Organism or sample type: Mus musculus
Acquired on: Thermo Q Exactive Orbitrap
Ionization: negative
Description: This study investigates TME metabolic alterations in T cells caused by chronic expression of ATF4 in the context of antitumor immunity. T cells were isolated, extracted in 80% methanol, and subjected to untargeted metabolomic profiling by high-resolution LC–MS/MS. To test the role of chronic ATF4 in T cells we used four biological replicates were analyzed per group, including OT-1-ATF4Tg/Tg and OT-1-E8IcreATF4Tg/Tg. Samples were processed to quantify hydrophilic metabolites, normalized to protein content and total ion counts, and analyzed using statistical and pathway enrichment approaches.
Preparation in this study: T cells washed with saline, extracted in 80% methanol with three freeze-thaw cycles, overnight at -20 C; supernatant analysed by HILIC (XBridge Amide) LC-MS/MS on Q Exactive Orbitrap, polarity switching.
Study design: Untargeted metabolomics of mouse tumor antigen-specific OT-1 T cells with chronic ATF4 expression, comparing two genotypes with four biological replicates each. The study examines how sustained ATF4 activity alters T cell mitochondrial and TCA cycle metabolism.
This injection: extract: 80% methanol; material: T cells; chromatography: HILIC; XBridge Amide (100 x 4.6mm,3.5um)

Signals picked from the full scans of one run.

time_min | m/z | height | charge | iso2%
1.70 | 133.0407 | 5.4e4 | - | -
1.70 | 173.0468 | 5.3e4 | - | -
1.70 | 196.0727 | 5.0e4 | - | -
1.70 | 220.8870 | 4.7e4 | - | -
1.70 | 88.0123 | 4.6e4 | - | -
1.70 | 181.0718 | 4.6e4 | - | -
1.70 | 137.0467 | 4.5e4 | - | -
1.70 | 84.0287 | 4.5e4 | - | -
1.70 | 159.0299 | 4.3e4 | - | -
1.70 | 193.0617 | 4.3e4 | - | -
1.70 | 173.1182 | 4.3e4 | - | -
1.70 | 185.0567 | 4.3e4 | - | -
1.70 | 108.0566 | 4.1e4 | - | -
1.70 | 111.0563 | 4.0e4 | - | -
1.70 | 104.0433 | 3.7e4 | - | -
1.70 | 126.0309 | 3.7e4 | - | -
1.70 | 170.0459 | 3.7e4 | - | -
1.70 | 89.0120 | 3.3e4 | - | -
1.70 | 143.9703 | 3.2e4 | - | -
1.70 | 98.0359 | 2.8e4 | - | -
1.70 | 196.0619 | 2.4e4 | - | -
1.70 | 214.1085 | 2.3e4 | - | -
1.73 | 84.0094 | 3.4e5 | - | -
1.73 | 112.0040 | 6.8e4 | - | -
1.73 | 89.0142 | 6.7e4 | - | -
1.73 | 138.0307 | 6.2e4 | - | -
1.73 | 136.0151 | 4.0e4 | - | -
1.73 | 207.0509 | 3.9e4 | - | -
1.76 | 257.1140 | 9.6e4 | - | -
1.76 | 130.0695 | 8.2e4 | - | -
1.76 | 112.0233 | 6.4e4 | - | -
1.76 | 164.0787 | 3.9e4 | - | -
1.76 | 249.1132 | 3.1e4 | - | -
1.76 | 133.0756 | 3.1e4 | - | -
1.76 | 94.9719 | 3.0e4 | - | -
1.78 | 130.0827 | 3.7e5 | - | -
1.78 | 153.0669 | 3.1e5 | - | -
1.78 | 89.0275 | 3.0e5 | - | -
1.78 | 183.0774 | 2.7e5 | 1 | -
1.78 | 199.1088 | 2.6e5 | 1 | -
1.78 | 116.0682 | 1.2e5 | - | -
1.78 | 213.1243 | 1.1e5 | - | -
1.78 | 72.0091 | 1.0e5 | - | -
1.78 | 130.0790 | 9.3e4 | - | -
1.78 | 130.9571 | 8.9e4 | - | -
1.78 | 130.0968 | 6.8e4 | - | -
1.78 | 112.0516 | 5.0e4 | - | -
1.78 | 146.0821 | 4.4e4 | - | -
1.78 | 78.0350 | 4.1e4 | - | -
1.78 | 180.0666 | 3.8e4 | - | -
1.78 | 297.2433 | 2.9e4 | - | -
1.78 | 169.9916 | 2.4e4 | - | -
1.81 | 116.0677 | 1.2e5 | - | -
1.81 | 154.0873 | 5.9e4 | - | -
1.81 | 161.0356 | 5.1e4 | - | -
1.81 | 135.0505 | 4.2e4 | - | -
1.81 | 116.0571 | 3.0e4 | - | -
1.84 | 195.8107 | 1.2e5 | - | -
1.84 | 157.0618 | 1.1e5 | - | -
1.84 | 162.8391 | 5.9e4 | - | -
1.84 | 116.1052 | 4.8e4 | - | -
1.84 | 125.0437 | 4.5e4 | - | -
1.84 | 94.0046 | 4.3e4 | - | -
1.84 | 241.1807 | 3.5e4 | - | -
1.84 | 166.0508 | 2.6e4 | - | -
1.84 | 119.0700 | 2.2e4 | - | -
1.87 | 197.8078 | 1.6e5 | - | -
1.87 | 102.0560 | 1.1e5 | - | -
1.87 | 187.0723 | 8.3e4 | - | -
1.90 | 89.0438 | 4.7e4 | - | -
1.90 | 182.0571 | 4.1e4 | - | -
1.90 | 143.9703 | 2.3e4 | - | -
1.90 | 161.0567 | 2.1e4 | - | -
1.90 | 129.7770 | 2.0e4 | - | -
1.93 | 130.2430 | 2.5e5 | - | -
1.93 | 129.9307 | 2.5e5 | - | -
1.93 | 88.9360 | 2.2e5 | - | -
1.93 | 89.1128 | 2.1e5 | - | -
1.93 | 116.2029 | 9.5e4 | - | -
1.93 | 115.9397 | 8.8e4 | - | -
1.93 | 210.9315 | 6.7e4 | - | -
1.93 | 118.8981 | 3.2e4 | - | -
1.93 | 128.9017 | 2.9e4 | - | -
1.93 | 129.2096 | 2.9e4 | - | -
1.93 | 154.0704 | 2.7e4 | - | -
1.93 | 182.8346 | 2.1e4 | - | -
1.96 | 89.0218 | 2.4e5 | - | -
1.96 | 243.0984 | 8.3e4 | - | -
1.96 | 208.0727 | 5.6e4 | - | -
1.96 | 156.9973 | 3.8e4 | - | -
1.96 | 176.0927 | 2.8e4 | - | -
1.96 | 144.0303 | 2.2e4 | - | -
1.98 | 199.8048 | 8.0e4 | - | -
1.98 | 257.8190 | 3.4e4 | - | -
1.98 | 124.0040 | 3.4e4 | - | -
1.98 | 156.9841 | 3.1e4 | - | -
2.01 | 116.1061 | 4.5e4 | - | -
2.01 | 194.9058 | 2.4e4 | - | -
2.01 | 217.1192 | 2.3e4 | - | -
2.01 | 116.0803 | 2.0e4 | - | -
